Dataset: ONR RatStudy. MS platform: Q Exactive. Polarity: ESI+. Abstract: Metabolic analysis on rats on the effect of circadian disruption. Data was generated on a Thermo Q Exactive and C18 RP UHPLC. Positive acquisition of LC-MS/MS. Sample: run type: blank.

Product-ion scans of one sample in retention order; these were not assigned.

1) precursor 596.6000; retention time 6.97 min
++++ over 50%: m/z 282.2778; 310.3087
+++ 20 to 50%: m/z 281.2942; 299.3043; 309.3254; 311.3136; 327.3360; 565.5673
++ 5 to 20%: m/z 87.0439; 283.2821; 328.3374; 566.5657
+ up to 5%: m/z 59.0499; 134.9138; 159.1184; 168.8262; 229.0086; 230.9931; 390.8099; 503.2458

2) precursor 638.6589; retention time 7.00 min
++++ over 50%: m/z 310.3089
+++ 20 to 50%: m/z 309.3263; 311.3131; 327.3372
++ 5 to 20%: m/z 74.0968; 593.5991
+ up to 5%: m/z 68.8880; 122.8979; 328.3401; 374.8782; 587.5359

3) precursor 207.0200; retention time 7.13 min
++++ over 50%: m/z 115.9641
+++ 20 to 50%: m/z 73.0651; 133.9746; 165.1134
++ 5 to 20%: m/z 124.0869; 149.0708; 156.9906; 165.9911; 166.0975; 184.0017
+ up to 5%: m/z 59.0496; 116.9720; 148.0866; 149.0600; 150.0660; 190.0971

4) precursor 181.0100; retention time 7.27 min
++++ over 50%: m/z 116.9719; 139.9878
++ 5 to 20%: m/z 98.9613; 140.9958
+ up to 5%: m/z 57.9352; 73.0650; 114.9562; 117.0910; 117.9794; 125.9723; 138.1024; 148.9621; 164.0813

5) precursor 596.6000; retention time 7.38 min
++++ over 50%: m/z 282.2779; 310.3073
+++ 20 to 50%: m/z 281.2945; 299.3051; 309.3264; 327.3382; 565.5642
++ 5 to 20%: m/z 67.9842; 75.9282; 111.0511; 162.9968; 252.7977; 283.2843; 311.3134; 386.8637; 474.3898

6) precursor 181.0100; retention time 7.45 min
++++ over 50%: m/z 116.9718; 139.9878
++ 5 to 20%: m/z 98.9612; 140.9958
+ up to 5%: m/z 57.9352; 73.0650; 114.9562; 117.0911; 117.9808; 121.0646; 125.9719; 138.1025; 139.0978; 140.0819; 148.9614; 164.0817

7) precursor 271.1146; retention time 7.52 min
++++ over 50%: m/z 271.1148
+++ 20 to 50%: m/z 135.0025; 162.9977
++ 5 to 20%: m/z 90.9767
+ up to 5%: m/z 64.9778; 88.8943; 135.1600; 182.8549; 184.8884; 225.1092; 234.2139; 268.7621

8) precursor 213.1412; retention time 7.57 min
++++ over 50%: m/z 127.9531; 213.1417
+++ 20 to 50%: m/z 64.0162; 88.0758; 145.0427; 148.9271; 171.9432
++ 5 to 20%: m/z 129.0481; 190.0044; 195.1321
+ up to 5%: m/z 130.9162; 169.8180; 190.9361; 191.0250; 197.1109

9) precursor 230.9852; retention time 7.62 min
++++ over 50%: m/z 90.9767; 162.9978
+++ 20 to 50%: m/z 165.9625
++ 5 to 20%: m/z 118.9492; 119.9571; 121.9728; 135.0027; 167.9623
+ up to 5%: m/z 64.9778; 95.0104; 120.9651; 136.9599; 148.0864; 150.0661; 163.9885; 164.0012; 184.8888; 189.1138

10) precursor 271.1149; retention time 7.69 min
++++ over 50%: m/z 164.9910; 189.0083; 229.9237; 230.0303
+++ 20 to 50%: m/z 123.9643; 138.9927; 140.9909; 177.0084; 206.0180; 207.0139; 212.0244; 231.9217; 248.0450
++ 5 to 20%: m/z 64.9277; 105.9536; 121.9662; 135.0028; 148.9771; 150.9756; 162.9924; 181.0335; 184.8892; 190.0019; 193.0032; 193.0222; 213.0229; 214.0222; 220.0332; 221.0349; 229.0350; 230.1415; 230.9264; 231.0336; 232.0323; 247.0496; 249.0467

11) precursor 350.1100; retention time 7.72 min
++++ over 50%: m/z 268.0614
+++ 20 to 50%: m/z 309.0875
++ 5 to 20%: m/z 227.0354; 269.0648; 310.0923
+ up to 5%: m/z 90.9766; 228.0192; 229.0142; 350.1147

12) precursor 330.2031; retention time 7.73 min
++++ over 50%: m/z 124.0869; 165.1135; 207.1241
++ 5 to 20%: m/z 83.0605; 148.0868; 166.0975; 166.1167; 208.1273; 226.8764; 230.1399; 244.8889; 264.8724; 266.8730; 284.8833
+ up to 5%: m/z 57.9352; 125.0710; 125.0906; 204.8726; 208.8836; 282.8830
